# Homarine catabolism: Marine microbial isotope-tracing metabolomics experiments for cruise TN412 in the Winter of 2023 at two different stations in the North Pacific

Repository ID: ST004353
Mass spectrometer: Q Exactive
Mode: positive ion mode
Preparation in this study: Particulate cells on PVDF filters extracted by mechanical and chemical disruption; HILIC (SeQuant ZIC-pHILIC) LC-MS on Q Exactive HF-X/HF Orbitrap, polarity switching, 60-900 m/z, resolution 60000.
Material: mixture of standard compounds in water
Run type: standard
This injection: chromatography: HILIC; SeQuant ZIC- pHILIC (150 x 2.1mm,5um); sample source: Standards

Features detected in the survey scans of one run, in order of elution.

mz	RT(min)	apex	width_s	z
215.972	18.13	2.6e4	55	-
496.918	18.14	3.1e4	39	-
501.914	18.14	2.5e4	84	-
140.004	18.16	1.9e5	105	-
132.966	18.16	8.6e4	91	-
77.039	18.16	7.3e4	27	-
79.019	18.16	3.1e4	14	-
159.065	18.16	2.7e4	23	-
95.050	18.17	2.1e5	7	-
62.061	18.19	2.6e5	31	-
137.984	18.22	4.3e4	250	-
107.071	18.22	4.1e4	37	-
94.546	18.25	9.9e4	15	-
95.050	18.28	2.0e5	5	-
60.045	18.33	2.1e5	89	-
60.058	18.33	5.4e4	25	-
95.050	18.36	2.1e5	4	-
101.985	18.44	4.8e4	69	-
312.113	18.45	4.3e4	41	-
158.015	18.47	2.1e5	100	-
238.951	18.47	3.1e4	11	-
95.050	18.48	2.1e5	10	-
170.068	18.48	2.5e4	29	-
307.957	18.50	2.8e4	40	-
94.547	18.52	6.3e4	7	-
83.061	18.53	2.6e5	38	-
130.933	18.55	7.1e4	24	-
82.538	18.56	2.9e5	46	-
94.546	18.56	9.0e4	14	-
105.045	18.56	3.2e4	94	-
104.071	18.61	3.0e5	5	-
84.012	18.61	2.3e5	127	-
95.050	18.61	2.2e5	17	-
112.051	18.61	4.0e4	20	-
124.051	18.61	2.8e4	58	-
60.058	18.62	4.6e4	32	-
94.546	18.67	8.7e4	17	-
304.248	18.67	3.1e4	8	-
165.064	18.67	2.7e4	6	-
130.933	18.73	6.3e4	43	-
112.051	18.73	3.2e4	18	-
209.075	18.73	2.9e4	20	-
140.004	18.75	1.8e5	11	-
210.109	18.75	4.5e4	18	-
130.086	18.76	1.9e5	20	-
396.970	18.76	3.2e4	68	-
77.039	18.79	6.4e4	37	-
82.538	18.81	3.1e5	15	-
84.081	18.84	9.5e4	21	-
122.007	18.89	2.4e5	32	-
92.037	18.89	2.2e5	34	-
62.061	18.95	2.3e5	92	-
98.072	18.95	2.2e5	58	-
83.039	18.95	3.0e4	8	-
95.050	18.98	2.2e5	10	-
94.546	18.98	8.9e4	24	-
101.028	19.01	3.4e4	10	-
60.045	19.03	2.3e5	81	-
115.076	19.03	2.7e4	36	-
61.048	19.04	3.1e4	78	-
360.906	19.06	3.3e4	9	-
262.888	19.07	1.0e5	10	-
94.547	19.07	1.0e5	11	-
274.959	19.07	9.5e4	11	-
344.929	19.07	9.1e4	12	-
325.884	19.07	6.3e4	14	-
320.929	19.07	3.8e4	11	-
448.951	19.07	3.2e4	15	1
303.902	19.09	1.6e5	13	1
321.913	19.09	4.5e4	12	-
366.911	19.09	2.7e4	16	-
319.880	19.12	2.9e4	11	-
441.913	19.12	2.6e4	13	-
222.112	19.14	2.6e4	87	-
83.016	19.15	1.9e5	4	-
140.997	19.17	6.1e4	153	-
257.267	19.18	4.5e4	69	-
95.050	19.20	2.5e5	13	-
60.058	19.21	3.2e4	8	-
303.959	19.23	2.6e4	41	-
124.087	19.26	1.4e5	219	-
181.122	19.31	2.7e4	53	-
102.022	19.32	2.0e5	61	-
112.062	19.32	7.6e4	15	-
77.039	19.34	6.3e4	15	-
140.004	19.37	1.8e5	12	-
70.066	19.37	6.3e4	31	-
184.057	19.37	2.6e4	70	-
82.538	19.38	2.6e5	4	-
352.981	19.38	2.5e4	17	-
95.050	19.41	2.5e5	7	-
228.196	19.43	1.1e5	237	1
226.180	19.45	3.1e4	31	-
60.058	19.46	2.8e4	5	-
167.068	19.52	3.2e4	18	-
84.012	19.55	2.7e5	98	-
130.098	19.55	4.3e4	23	-
122.007	19.57	2.5e5	46	-
176.116	19.57	5.0e4	21	-
83.039	19.57	4.1e4	10	-
140.004	19.58	1.8e5	32	-
77.039	19.58	6.6e4	21	-
158.093	19.60	3.6e4	21	-
345.916	19.60	2.6e4	20	-
238.115	19.63	5.1e4	20	-
95.050	19.65	2.3e5	12	-
219.109	19.65	3.0e4	18	-
94.546	19.66	8.6e4	4	-
242.020	19.72	3.1e4	10	-
103.087	19.75	5.6e4	7	-
337.899	19.79	3.1e4	10	-
94.546	19.80	1.1e5	10	-
496.918	19.86	3.5e4	46	-
112.051	19.86	3.4e4	7	-
186.185	19.86	2.5e4	55	-
94.546	19.89	8.2e4	16	-
101.028	19.89	3.1e4	20	-
99.056	19.91	1.1e5	240	-
120.056	19.91	3.5e4	10	-
85.051	19.91	2.8e4	33	-
119.069	19.93	1.7e5	328	-
112.062	19.93	1.2e5	15	-
159.022	19.93	4.7e4	4	-
130.159	19.93	2.9e4	44	-
334.090	19.93	2.9e4	35	-
83.061	19.94	2.8e5	98	-
80.050	19.94	5.8e4	80	-
85.077	19.96	1.6e5	4	-
70.066	19.96	7.0e4	72	-
116.002	20.00	1.6e5	343	-
140.004	20.02	1.9e5	4	-
91.051	20.03	2.7e4	22	-
77.039	20.05	7.2e4	30	-
83.536	20.05	5.5e4	62	-
98.978	20.05	2.5e4	94	-
94.546	20.08	1.2e5	23	-
96.045	20.08	4.6e4	30	-
153.077	20.08	2.6e4	19	-
132.102	20.10	2.6e4	8	-
164.136	20.11	2.9e4	30	-
82.538	20.13	3.0e5	49	-
97.065	20.13	2.8e4	23	-
169.122	20.13	2.7e4	49	-
234.185	20.16	2.7e4	64	-
95.050	20.17	2.8e5	25	-
127.112	20.17	3.4e4	37	-
79.018	20.17	2.8e4	52	-
140.004	20.19	1.8e5	81	-
113.110	20.20	4.3e4	62	-
98.072	20.23	2.9e5	55	-
95.050	20.25	2.6e5	12	-
139.988	20.25	2.6e4	6	-
141.091	20.27	2.7e4	57	-
171.138	20.28	2.5e4	58	-
103.087	20.39	5.9e4	5	-
163.075	20.39	3.4e4	17	-
60.045	20.45	2.6e5	61	-
89.035	20.47	3.0e4	61	-
95.050	20.48	2.5e5	8	-
150.027	20.48	2.9e4	22	-
156.991	20.51	2.7e4	61	-
308.990	20.54	2.6e4	61	-
242.020	20.56	2.7e4	63	-
82.538	20.58	2.8e5	8	-
125.082	20.59	6.7e4	171	-
60.058	20.59	3.2e4	27	-
60.064	20.62	7.8e4	26	-
122.072	20.62	7.7e4	91	-
103.087	20.62	6.6e4	9	-
232.984	20.62	3.8e4	41	-
90.526	20.67	6.4e4	107	-
159.016	20.72	6.4e4	227	-
95.050	20.81	2.5e5	8	-
167.068	20.84	2.7e4	93	-
95.050	20.87	2.6e5	11	-
94.546	20.87	1.0e5	12	-
99.971	20.87	2.6e4	33	-
156.077	20.89	2.7e4	16	-
60.064	20.92	9.3e4	38	-
122.007	20.95	2.3e5	76	-
72.045	20.98	3.3e4	6	-
83.018	21.03	4.1e4	48	-
104.071	21.04	2.9e5	109	-
77.039	21.04	6.7e4	58	-
101.028	21.04	3.7e4	17	-
95.050	21.06	2.7e5	7	-
112.062	21.06	8.6e4	16	-
60.058	21.06	2.7e4	4	-
142.004	21.07	2.9e4	12	-
83.061	21.10	2.6e5	177	-
94.546	21.12	7.9e4	12	-
92.037	21.15	1.7e5	114	-
102.022	21.16	2.3e5	122	-
238.951	21.20	2.8e4	47	-
85.051	21.21	2.6e4	18	-
91.030	21.26	3.1e4	20	-
115.964	21.33	2.8e4	8	-
91.055	21.35	7.7e4	160	-
178.986	21.37	3.0e4	42	-
119.082	21.37	2.6e4	12	-
